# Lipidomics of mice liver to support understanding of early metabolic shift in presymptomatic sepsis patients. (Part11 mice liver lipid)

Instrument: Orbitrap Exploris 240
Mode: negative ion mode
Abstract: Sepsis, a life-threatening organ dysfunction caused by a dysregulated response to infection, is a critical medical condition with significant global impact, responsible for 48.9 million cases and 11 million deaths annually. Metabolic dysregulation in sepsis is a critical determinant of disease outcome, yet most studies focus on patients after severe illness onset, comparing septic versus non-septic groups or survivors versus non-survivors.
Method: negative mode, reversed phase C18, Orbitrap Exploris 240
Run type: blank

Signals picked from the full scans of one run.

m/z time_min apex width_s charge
764.769 19.65 4.1e4 50 -
486.903 19.65 3.9e4 24 -
518.823 19.65 3.6e4 6 -
375.910 19.65 3.5e4 8 -
766.783 19.65 3.5e4 22 -
239.067 19.65 3.5e4 15 -
218.874 19.65 2.7e4 5 -
420.898 19.66 3.7e4 30 -
544.861 19.66 3.7e4 7 -
422.836 19.66 3.4e4 65 -
408.886 19.66 3.1e4 8 -
778.812 19.66 3.0e4 8 -
622.877 19.67 3.4e4 49 -
410.934 19.67 2.9e4 5 -
468.915 19.67 2.8e4 6 -
227.494 19.68 4.5e4 40 -
418.915 19.68 4.4e4 83 -
201.941 19.68 4.0e4 37 -
692.848 19.68 3.7e4 9 -
207.837 19.68 3.4e4 25 -
460.864 19.68 3.1e4 22 -
665.122 19.68 3.0e4 9 -
590.902 19.68 2.9e4 3 -
832.757 19.68 2.8e4 5 -
393.893 19.69 8.6e4 37 -
522.915 19.69 3.4e4 22 -
747.805 19.71 5.0e4 50 -
711.775 19.71 4.1e4 16 -
945.824 19.71 3.4e4 7 -
298.156 19.71 3.2e4 8 -
543.162 19.71 3.1e4 10 -
694.785 19.72 6.7e4 17 -
516.826 19.72 4.5e4 61 -
292.987 19.72 3.1e4 8 -
770.865 19.72 2.8e4 8 -
815.793 19.73 5.0e4 18 -
417.899 19.73 3.5e4 32 -
574.785 19.73 2.6e4 4 -
680.836 19.74 2.9e4 4 -
579.872 19.75 4.8e4 32 -
719.862 19.75 3.4e4 13 -
356.845 19.75 2.9e4 4 -
922.814 19.75 2.6e4 5 -
383.865 19.76 5.4e4 21 -
326.903 19.76 5.0e4 5 -
924.754 19.76 4.2e4 7 -
601.804 19.76 3.1e4 9 -
394.175 19.76 3.1e4 11 -
546.932 19.77 4.8e4 12 -
612.848 19.77 4.4e4 26 -
202.073 19.77 2.9e4 12 -
518.823 19.77 2.8e4 4 -
641.852 19.77 2.7e4 4 -
493.852 19.78 8.4e4 72 -
580.913 19.78 4.0e4 5 -
354.849 19.78 3.7e4 6 -
232.932 19.78 3.5e4 17 -
512.166 19.79 5.5e4 21 -
766.783 19.79 3.0e4 5 -
429.859 19.79 3.0e4 5 -
653.817 19.80 7.0e4 63 -
488.886 19.80 3.9e4 12 -
394.852 19.80 2.6e4 5 -
629.828 19.81 6.9e4 36 -
410.956 19.81 6.1e4 45 -
205.988 19.81 3.0e4 32 -
384.919 19.81 3.0e4 5 -
368.907 19.83 6.7e4 29 -
637.833 19.83 3.9e4 14 -
475.175 19.83 3.6e4 9 -
597.134 19.83 3.5e4 12 -
475.858 19.83 3.2e4 16 -
227.967 19.83 2.7e4 8 -
391.004 19.84 4.7e4 21 -
583.118 19.84 3.1e4 4 -
830.760 19.85 4.8e4 26 -
381.868 19.85 4.8e4 28 -
318.952 19.85 4.0e4 62 -
359.874 19.85 3.4e4 5 -
935.795 19.86 5.0e4 14 -
495.849 19.86 4.7e4 49 -
443.897 19.86 4.2e4 41 -
451.851 19.86 3.4e4 13 -
746.792 19.86 3.0e4 7 -
723.804 19.87 5.2e4 6 -
419.320 19.87 4.8e4 115 -
586.811 19.87 4.6e4 45 -
327.921 19.87 4.3e4 30 -
858.761 19.87 4.1e4 7 -
557.833 19.87 3.6e4 5 -
468.915 19.87 3.0e4 5 -
574.848 19.87 2.8e4 3 -
764.770 19.87 2.8e4 7 -
461.159 19.88 7.1e4 47 -
857.779 19.88 5.1e4 13 -
303.939 19.88 4.8e4 11 -
734.828 19.88 4.7e4 19 -
697.816 19.88 4.4e4 31 -
349.912 19.88 3.9e4 6 -
407.899 19.88 3.5e4 14 -
205.840 19.88 3.3e4 16 -
711.775 19.88 3.3e4 6 -
669.791 19.88 3.1e4 6 -
543.846 19.89 5.4e4 81 -
489.214 19.89 4.4e4 7 -
588.865 19.89 3.2e4 5 -
437.892 19.89 2.7e4 4 -
254.917 19.90 4.4e4 21 -
651.877 19.90 3.1e4 7 -
925.764 19.90 3.1e4 12 -
870.804 19.91 3.4e4 6 -
424.833 19.91 3.2e4 4 -
688.834 19.92 3.8e4 5 -
773.808 19.92 3.4e4 5 -
1003.783 19.92 3.3e4 4 -
758.854 19.92 3.0e4 7 -
221.903 19.94 4.3e4 14 -
557.833 19.94 3.5e4 4 -
339.912 19.94 2.9e4 3 -
429.859 19.94 2.6e4 3 -
665.843 19.95 6.6e4 82 -
390.880 19.95 5.3e4 45 -
522.914 19.95 4.1e4 17 -
422.230 19.95 4.0e4 17 -
725.876 19.95 3.7e4 20 -
544.861 19.95 3.0e4 4 -
354.848 19.95 3.0e4 13 -
517.842 19.96 7.8e4 23 -
342.969 19.96 5.7e4 96 -
307.922 19.96 4.1e4 72 -
631.823 19.96 4.1e4 16 -
656.849 19.96 3.9e4 5 -
690.864 19.96 3.3e4 12 -
859.778 19.96 3.2e4 7 -
814.780 19.96 3.1e4 14 -
587.827 19.97 5.0e4 9 -
229.920 19.97 4.3e4 33 -
349.912 19.97 3.8e4 7 -
737.778 19.97 3.0e4 6 -
593.123 19.97 3.0e4 3 -
583.118 19.98 4.0e4 45 -
900.746 19.98 3.7e4 5 -
793.803 19.98 3.2e4 5 -
654.798 19.99 4.9e4 15 -
454.927 19.99 4.0e4 28 -
202.073 19.99 3.7e4 3 -
614.919 19.99 2.9e4 7 -
207.976 19.99 2.8e4 8 -
332.940 19.99 2.7e4 7 -
363.942 20.00 4.3e4 30 -
802.816 20.01 5.3e4 18 -
519.838 20.01 4.0e4 5 -
451.852 20.01 3.9e4 8 -
688.832 20.01 3.8e4 4 -
400.926 20.01 3.0e4 4 -
383.189 20.01 2.9e4 8 -
803.830 20.01 2.9e4 3 -
620.845 20.01 2.7e4 5 -
560.808 20.02 7.8e4 19 -
460.865 20.02 3.9e4 30 -
396.890 20.02 3.1e4 13 -
800.803 20.03 5.0e4 12 -
305.215 20.05 5.3e4 11 -
418.915 20.05 4.9e4 16 -
858.762 20.05 3.8e4 4 -
429.859 20.05 2.8e4 4 -
232.915 20.06 4.7e4 63 -
488.886 20.06 4.5e4 8 -
486.903 20.06 3.6e4 24 -
781.764 20.06 3.3e4 4 -
760.835 20.06 3.0e4 7 -
775.832 20.07 4.9e4 13 -
912.785 20.07 4.2e4 5 -
463.896 20.08 4.2e4 22 -
417.899 20.08 4.0e4 21 -
543.163 20.09 2.7e4 12 -
647.860 20.10 4.8e4 33 -
860.776 20.10 3.0e4 10 -
202.073 20.10 3.0e4 5 -
832.756 20.10 2.8e4 5 -
857.778 20.11 4.8e4 11 -
611.861 20.11 4.7e4 63 -
580.913 20.11 4.1e4 20 -
205.988 20.11 3.9e4 3 -
791.791 20.11 3.9e4 7 -
506.861 20.11 3.6e4 9 -
925.765 20.11 3.3e4 5 -
558.811 20.13 7.3e4 6 -
587.827 20.13 5.9e4 20 -
202.940 20.13 4.1e4 26 -
407.898 20.13 4.0e4 9 -
359.874 20.13 3.6e4 7 -
830.760 20.13 3.6e4 11 -
239.067 20.13 3.3e4 9 -
391.004 20.13 2.9e4 10 -
652.802 20.14 8.3e4 26 -
478.944 20.14 5.6e4 44 -
229.921 20.14 4.8e4 7 -
422.836 20.14 4.4e4 18 -
201.941 20.14 4.3e4 26 -
